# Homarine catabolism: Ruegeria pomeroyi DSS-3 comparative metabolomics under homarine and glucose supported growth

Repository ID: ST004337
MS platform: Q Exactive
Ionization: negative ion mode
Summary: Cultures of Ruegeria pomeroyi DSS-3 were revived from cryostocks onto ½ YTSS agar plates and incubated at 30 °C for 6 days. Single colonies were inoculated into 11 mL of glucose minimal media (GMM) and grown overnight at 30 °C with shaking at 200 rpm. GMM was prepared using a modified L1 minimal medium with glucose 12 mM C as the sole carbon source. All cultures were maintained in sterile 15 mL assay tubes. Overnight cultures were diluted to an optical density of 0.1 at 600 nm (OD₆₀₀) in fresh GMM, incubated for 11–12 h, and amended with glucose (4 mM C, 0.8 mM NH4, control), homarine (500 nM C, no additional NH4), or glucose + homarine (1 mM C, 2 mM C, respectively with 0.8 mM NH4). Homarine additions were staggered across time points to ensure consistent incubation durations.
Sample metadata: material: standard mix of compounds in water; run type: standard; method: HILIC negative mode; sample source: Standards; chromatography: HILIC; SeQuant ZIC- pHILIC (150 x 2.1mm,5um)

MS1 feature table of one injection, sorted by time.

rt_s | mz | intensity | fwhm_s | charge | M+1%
850 | 330.8420 | 4.7e4 | 5 | - | -
851 | 97.9582 | 3.1e5 | 31 | - | -
851 | 88.9868 | 2.6e5 | 29 | - | -
851 | 144.0557 | 1.0e5 | 14 | - | -
851 | 149.0082 | 7.4e4 | 23 | - | -
851 | 173.0083 | 6.9e4 | 9 | - | -
852 | 216.9089 | 4.6e5 | 34 | - | -
852 | 74.9925 | 4.3e5 | 114 | - | -
852 | 146.0714 | 7.3e4 | 30 | - | -
852 | 293.9973 | 6.9e4 | 6 | - | -
852 | 409.0009 | 6.9e4 | 16 | - | -
852 | 116.0242 | 6.3e4 | 26 | - | -
852 | 156.9260 | 4.5e4 | 11 | - | -
852 | 225.0890 | 3.7e4 | 10 | - | -
853 | 176.9325 | 1.3e5 | 15 | - | -
853 | 288.9872 | 1.1e5 | 16 | - | -
853 | 80.0105 | 7.7e4 | 15 | - | -
854 | 134.9149 | 4.4e4 | 14 | - | -
855 | 61.0166 | 3.5e5 | 6 | - | -
855 | 238.8911 | 6.8e4 | 23 | - | -
855 | 199.1698 | 6.0e4 | 10 | - | -
855 | 129.0294 | 4.8e4 | 15 | - | -
856 | 270.9254 | 4.1e5 | 13 | - | -
856 | 252.9146 | 3.2e5 | 15 | - | -
856 | 223.9979 | 1.4e5 | 7 | - | -
856 | 348.9026 | 9.4e4 | 8 | - | -
857 | 127.0502 | 5.4e4 | 18 | - | -
857 | 89.0231 | 5.2e4 | 22 | - | -
858 | 88.0028 | 1.3e5 | 199 | - | -
858 | 237.1242 | 8.6e4 | 61 | - | -
858 | 95.9749 | 5.0e4 | 7 | - | -
858 | 156.9956 | 4.2e4 | 29 | - | -
858 | 184.0621 | 3.9e4 | 19 | - | -
859 | 165.0773 | 4.1e4 | 31 | - | -
860 | 187.0617 | 8.0e4 | 15 | - | -
862 | 161.0459 | 6.1e4 | 14 | - | -
862 | 69.0081 | 5.4e4 | 13 | - | -
862 | 94.0286 | 5.2e4 | 42 | - | -
862 | 89.0132 | 3.8e4 | 15 | - | -
863 | 96.9762 | 3.2e5 | 47 | - | -
863 | 136.9390 | 1.2e5 | 16 | - | -
863 | 155.9460 | 8.0e4 | 57 | - | -
864 | 122.0348 | 1.9e5 | 7 | - | -
864 | 90.0085 | 1.1e5 | 6 | - | -
864 | 93.0082 | 9.8e4 | 9 | - | -
864 | 133.0396 | 7.9e4 | 11 | - | -
864 | 202.0728 | 6.3e4 | 13 | - | -
864 | 119.0239 | 5.7e4 | 18 | - | -
864 | 140.0455 | 5.0e4 | 23 | - | -
865 | 90.9701 | 3.4e5 | 75 | - | -
865 | 61.0167 | 2.9e5 | 6 | - | -
865 | 292.8918 | 3.8e4 | 47 | - | -
866 | 165.0185 | 5.3e4 | 46 | - | -
867 | 310.9021 | 6.0e4 | 35 | - | -
867 | 233.9238 | 3.8e4 | 12 | - | -
867 | 183.0669 | 3.7e4 | 11 | - | -
868 | 174.9539 | 1.6e5 | 77 | - | -
868 | 174.9612 | 5.4e4 | 61 | - | -
869 | 232.9243 | 1.8e5 | 81 | - | -
869 | 235.9533 | 7.5e4 | 67 | - | -
870 | 195.0505 | 4.6e4 | 31 | - | -
871 | 173.9567 | 2.2e5 | 98 | - | -
871 | 272.8833 | 8.1e4 | 30 | - | -
871 | 105.9347 | 3.9e4 | 13 | - | -
873 | 115.0025 | 4.5e4 | 21 | - | -
874 | 107.0355 | 4.5e5 | 9 | - | -
875 | 199.1698 | 4.9e4 | 56 | - | -
877 | 103.0388 | 4.1e4 | 23 | - | -
878 | 158.9337 | 5.4e4 | 55 | - | -
879 | 61.0048 | 5.7e4 | 16 | - | -
879 | 118.9258 | 4.0e4 | 19 | - | -
880 | 75.0075 | 4.4e5 | 23 | - | -
880 | 100.9844 | 1.7e5 | 447 | - | -
881 | 136.9389 | 9.0e4 | 5 | - | -
881 | 166.0613 | 4.9e4 | 20 | - | -
881 | 144.9745 | 4.8e4 | 52 | - | -
881 | 84.0191 | 4.3e4 | 28 | - | -
881 | 71.0126 | 4.2e4 | 9 | - | -
881 | 164.0820 | 4.0e4 | 17 | - | -
881 | 166.9565 | 3.9e4 | 71 | - | -
882 | 61.0164 | 2.4e5 | 7 | - | -
882 | 190.0728 | 5.8e4 | 41 | - | -
882 | 138.0298 | 4.2e4 | 22 | - | -
883 | 122.0349 | 2.1e5 | 10 | - | -
883 | 66.0085 | 1.9e5 | 8 | - | -
883 | 95.0238 | 1.8e5 | 8 | - | -
883 | 99.0187 | 1.2e5 | 57 | - | -
883 | 108.0191 | 1.0e5 | 15 | - | -
883 | 134.0713 | 6.7e4 | 26 | - | -
883 | 69.0081 | 6.5e4 | 16 | - | -
883 | 67.0289 | 5.6e4 | 8 | - | -
883 | 94.0034 | 5.2e4 | 8 | - | -
883 | 284.2676 | 4.8e4 | 88 | - | -
883 | 116.0242 | 4.3e4 | 7 | - | -
883 | 133.0395 | 4.3e4 | 7 | - | -
883 | 84.9894 | 4.3e4 | 47 | - | -
885 | 95.9789 | 4.6e5 | 34 | - | -
885 | 234.8718 | 9.2e4 | 16 | - | -
885 | 99.9246 | 5.1e4 | 15 | - | -
887 | 122.9664 | 3.8e4 | 26 | - | -
